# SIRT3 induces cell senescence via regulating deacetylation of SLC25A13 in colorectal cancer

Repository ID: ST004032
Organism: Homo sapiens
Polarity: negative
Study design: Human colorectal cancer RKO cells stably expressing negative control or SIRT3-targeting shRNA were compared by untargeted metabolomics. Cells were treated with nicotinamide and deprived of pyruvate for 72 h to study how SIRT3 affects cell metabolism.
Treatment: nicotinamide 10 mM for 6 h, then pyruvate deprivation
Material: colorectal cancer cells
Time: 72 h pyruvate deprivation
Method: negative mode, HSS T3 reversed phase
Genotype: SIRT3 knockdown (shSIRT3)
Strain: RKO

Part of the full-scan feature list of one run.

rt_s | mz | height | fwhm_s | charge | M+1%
56 | 290.860 | 1.3e6 | 8 | - | -
56 | 126.903 | 1.2e6 | 3 | - | -
56 | 348.969 | 1.1e6 | 5 | - | -
56 | 312.860 | 1.1e6 | 4 | - | -
56 | 532.839 | 1.1e6 | 3 | - | -
56 | 436.938 | 1.1e6 | 7 | - | -
56 | 138.913 | 1.0e6 | 8 | - | -
56 | 346.090 | 1.0e6 | 3 | - | -
56 | 318.977 | 9.5e5 | 8 | - | -
56 | 318.875 | 9.4e5 | 4 | - | -
56 | 476.956 | 9.3e5 | 4 | - | -
56 | 221.833 | 8.4e5 | 6 | - | -
56 | 498.938 | 8.3e5 | 6 | - | -
56 | 474.785 | 8.1e5 | 5 | - | -
56 | 468.776 | 7.5e5 | 3 | - | -
56 | 408.774 | 7.4e5 | 5 | - | -
56 | 158.924 | 6.6e5 | 4 | - | -
56 | 468.881 | 6.1e5 | 3 | - | -
56 | 696.761 | 5.7e5 | 3 | - | -
56 | 338.890 | 5.5e5 | 5 | - | -
56 | 406.881 | 5.3e5 | 7 | - | -
56 | 230.857 | 5.1e5 | 5 | - | -
57 | 304.943 | 2.1e6 | 6 | - | -
57 | 356.998 | 2.1e6 | 16 | - | -
57 | 358.053 | 2.0e6 | 15 | - | -
57 | 356.118 | 2.0e6 | 3 | - | -
57 | 330.058 | 1.9e6 | 8 | - | -
57 | 277.103 | 1.7e6 | 4 | - | -
57 | 254.901 | 1.6e6 | 5 | - | -
57 | 286.969 | 1.6e6 | 8 | - | -
57 | 230.961 | 1.3e6 | 8 | - | -
57 | 388.941 | 1.3e6 | 5 | - | -
57 | 348.818 | 1.3e6 | 5 | - | -
57 | 410.923 | 1.2e6 | 4 | - | -
57 | 410.818 | 1.2e6 | 3 | - | -
57 | 326.987 | 1.1e6 | 5 | - | -
57 | 220.081 | 9.8e5 | 5 | - | -
57 | 261.804 | 9.5e5 | 4 | - | -
57 | 231.026 | 9.4e5 | 6 | - | -
57 | 510.762 | 9.4e5 | 5 | - | -
57 | 512.758 | 9.2e5 | 5 | - | -
57 | 172.898 | 8.1e5 | 3 | - | -
57 | 197.021 | 7.6e5 | 17 | - | -
57 | 478.826 | 6.6e5 | 3 | - | -
57 | 186.039 | 5.8e5 | 4 | - | -
57 | 292.857 | 5.5e5 | 3 | - | -
57 | 218.931 | 5.2e5 | 7 | - | -
57 | 196.949 | 4.5e5 | 8 | - | -
57 | 82.952 | 1.3e6 | 6 | - | -
57 | 231.930 | 1.2e6 | 7 | - | -
57 | 296.014 | 1.1e6 | 4 | - | -
57 | 424.014 | 1.0e6 | 5 | - | -
57 | 548.014 | 8.7e5 | 3 | - | -
57 | 330.959 | 8.7e5 | 5 | - | -
58 | 346.071 | 1.9e6 | 3 | - | -
58 | 377.084 | 1.8e6 | 6 | - | -
58 | 318.058 | 1.8e6 | 6 | - | -
58 | 316.025 | 1.8e6 | 3 | - | -
58 | 368.053 | 1.6e6 | 3 | - | -
58 | 192.989 | 1.5e6 | 5 | - | -
58 | 233.077 | 1.5e6 | 3 | - | -
58 | 347.995 | 1.2e6 | 4 | - | -
58 | 260.088 | 1.1e6 | 4 | - | -
58 | 286.069 | 9.9e5 | 4 | - | -
58 | 268.959 | 8.7e5 | 4 | - | -
58 | 308.977 | 8.1e5 | 7 | - | -
58 | 253.049 | 6.8e5 | 7 | - | -
58 | 337.046 | 5.5e5 | 3 | - | -
58 | 388.064 | 5.1e5 | 8 | - | -
59 | 382.983 | 2.1e6 | 3 | - | -
59 | 218.066 | 2.0e6 | 3 | - | -
59 | 217.082 | 1.8e6 | 3 | - | -
59 | 731.101 | 1.8e6 | 3 | - | -
59 | 429.057 | 1.7e6 | 3 | - | -
59 | 160.060 | 1.6e6 | 3 | - | -
59 | 402.993 | 1.5e6 | 3 | - | -
59 | 263.096 | 1.4e6 | 5 | - | -
59 | 644.027 | 1.0e6 | 5 | - | -
59 | 687.016 | 9.3e5 | 3 | - | -
59 | 540.963 | 8.8e5 | 3 | - | -
59 | 335.049 | 8.3e5 | 3 | - | -
59 | 224.977 | 7.9e5 | 4 | - | -
59 | 229.047 | 7.7e5 | 5 | - | -
59 | 354.103 | 6.0e5 | 4 | - | -
60 | 518.083 | 1.8e6 | 4 | - | -
60 | 867.970 | 8.7e5 | 3 | - | -
60 | 743.971 | 7.8e5 | 3 | - | -
60 | 696.042 | 7.2e5 | 3 | - | -
60 | 332.020 | 4.6e5 | 7 | - | -
61 | 244.958 | 1.7e6 | 4 | - | -
61 | 160.976 | 1.2e6 | 3 | - | -
61 | 322.113 | 4.1e5 | 4 | - | -
61 | 176.835 | 3.7e5 | 7 | - | -
61 | 153.867 | 3.3e5 | 5 | - | -
62 | 394.844 | 2.1e6 | 9 | - | -
62 | 222.976 | 1.7e6 | 3 | - | -
62 | 372.930 | 1.7e6 | 5 | - | -
62 | 310.931 | 1.5e6 | 4 | - | -
62 | 350.949 | 1.5e6 | 5 | - | -
62 | 230.990 | 1.3e6 | 6 | - | -
62 | 266.803 | 1.2e6 | 10 | - | -
62 | 332.912 | 1.1e6 | 5 | - | -
62 | 348.969 | 8.0e5 | 5 | - | -
62 | 302.917 | 7.9e5 | 3 | - | -
62 | 293.855 | 7.9e5 | 4 | - | -
62 | 272.909 | 7.1e5 | 5 | - | -
62 | 450.758 | 6.3e5 | 9 | - | -
62 | 250.927 | 5.9e5 | 4 | - | -
62 | 340.988 | 5.4e5 | 8 | - | -
62 | 312.860 | 5.4e5 | 9 | - | -
62 | 296.998 | 5.2e5 | 9 | - | -
62 | 430.889 | 5.2e5 | 3 | - | -
62 | 492.889 | 5.1e5 | 4 | - | -
62 | 352.019 | 5.0e5 | 12 | - | -
62 | 390.871 | 4.8e5 | 4 | - | -
62 | 261.962 | 4.7e5 | 4 | - | -
62 | 327.009 | 4.5e5 | 5 | - | -
62 | 334.909 | 4.3e5 | 4 | - | -
62 | 392.868 | 4.3e5 | 4 | - | -
62 | 172.898 | 3.8e5 | 7 | - | -
62 | 452.871 | 3.4e5 | 4 | - | -
62 | 167.010 | 2.9e5 | 8 | - | -
62 | 416.826 | 2.9e5 | 4 | - | -
62 | 446.946 | 2.8e5 | 5 | - | -
63 | 110.983 | 2.1e6 | 7 | - | -
63 | 275.016 | 2.0e6 | 11 | - | -
63 | 257.810 | 2.0e6 | 12 | - | -
63 | 330.800 | 1.7e6 | 11 | - | -
63 | 257.878 | 1.4e6 | 6 | - | -
63 | 82.970 | 1.4e6 | 17 | - | -
63 | 270.912 | 1.0e6 | 5 | - | -
63 | 260.025 | 9.4e5 | 15 | 1 | 24
63 | 248.930 | 7.9e5 | 5 | - | -
63 | 259.875 | 7.8e5 | 6 | - | -
63 | 295.852 | 6.9e5 | 5 | - | -
63 | 470.907 | 5.6e5 | 4 | - | -
63 | 288.816 | 5.3e5 | 4 | - | -
63 | 385.962 | 5.2e5 | 5 | - | -
63 | 476.957 | 5.1e5 | 7 | - | -
63 | 162.018 | 4.9e5 | 9 | - | -
63 | 162.911 | 4.6e5 | 9 | - | -
63 | 408.990 | 4.6e5 | 8 | - | -
63 | 410.818 | 3.9e5 | 4 | - | -
63 | 318.875 | 3.7e5 | 7 | - | -
63 | 532.839 | 3.5e5 | 4 | - | -
63 | 346.774 | 3.3e5 | 8 | - | -
63 | 296.868 | 3.3e5 | 5 | - | -
63 | 354.826 | 3.0e5 | 6 | - | -
63 | 576.803 | 2.7e5 | 8 | - | -
63 | 208.961 | 2.5e5 | 7 | - | -
63 | 376.935 | 2.4e5 | 9 | - | -
63 | 357.069 | 1.5e5 | 13 | - | -
63 | 248.862 | 1.7e6 | 10 | - | -
63 | 336.050 | 1.0e6 | 15 | - | -
63 | 174.838 | 7.0e5 | 14 | - | -
63 | 186.864 | 6.8e5 | 34 | - | -
63 | 342.873 | 5.5e5 | 5 | - | -
63 | 241.011 | 4.7e5 | 14 | - | -
63 | 345.944 | 4.2e5 | 4 | - | -
63 | 187.071 | 4.1e5 | 7 | - | -
63 | 195.800 | 3.9e5 | 9 | - | -
63 | 348.818 | 3.8e5 | 8 | - | -
63 | 328.755 | 3.3e5 | 6 | - | -
63 | 408.774 | 3.3e5 | 5 | - | -
63 | 412.785 | 3.2e5 | 4 | - | -
63 | 156.931 | 3.1e5 | 8 | - | -
63 | 344.777 | 3.0e5 | 6 | - | -
63 | 334.794 | 2.4e5 | 8 | - | -
63 | 474.784 | 2.2e5 | 7 | - | -
64 | 198.807 | 1.9e6 | 22 | - | -
64 | 155.008 | 1.6e6 | 6 | - | -
64 | 454.800 | 6.8e5 | 9 | - | -
64 | 261.804 | 6.6e5 | 12 | - | -
64 | 197.797 | 6.0e5 | 9 | - | -
64 | 358.006 | 4.1e5 | 8 | - | -
64 | 326.758 | 4.1e5 | 8 | - | -
64 | 186.988 | 3.4e5 | 8 | - | -
64 | 398.024 | 3.3e5 | 8 | - | -
64 | 350.785 | 2.7e5 | 7 | - | -
64 | 468.881 | 2.5e5 | 6 | - | -
64 | 284.774 | 2.1e5 | 12 | - | -
65 | 328.079 | 1.0e6 | 7 | - | -
65 | 384.884 | 6.2e5 | 9 | - | -
65 | 446.884 | 5.4e5 | 7 | - | -
65 | 386.761 | 4.7e5 | 8 | - | -
65 | 344.798 | 3.3e5 | 9 | - | -
65 | 393.831 | 2.7e5 | 5 | - | -
65 | 311.847 | 2.5e5 | 6 | - | -
65 | 544.860 | 2.4e5 | 6 | - | -
65 | 224.802 | 2.4e5 | 4 | - | -
66 | 190.016 | 1.9e6 | 6 | - | -
66 | 326.925 | 1.5e6 | 11 | - | -
66 | 264.925 | 1.2e6 | 12 | - | -
66 | 402.920 | 1.0e6 | 8 | - | -
66 | 424.902 | 8.5e5 | 9 | - | -
66 | 203.798 | 8.4e5 | 19 | - | -
66 | 222.841 | 8.3e5 | 23 | - | -
66 | 172.841 | 7.7e5 | 13 | - | -
66 | 247.975 | 7.6e5 | 5 | - | -
66 | 244.940 | 4.6e5 | 13 | - | -
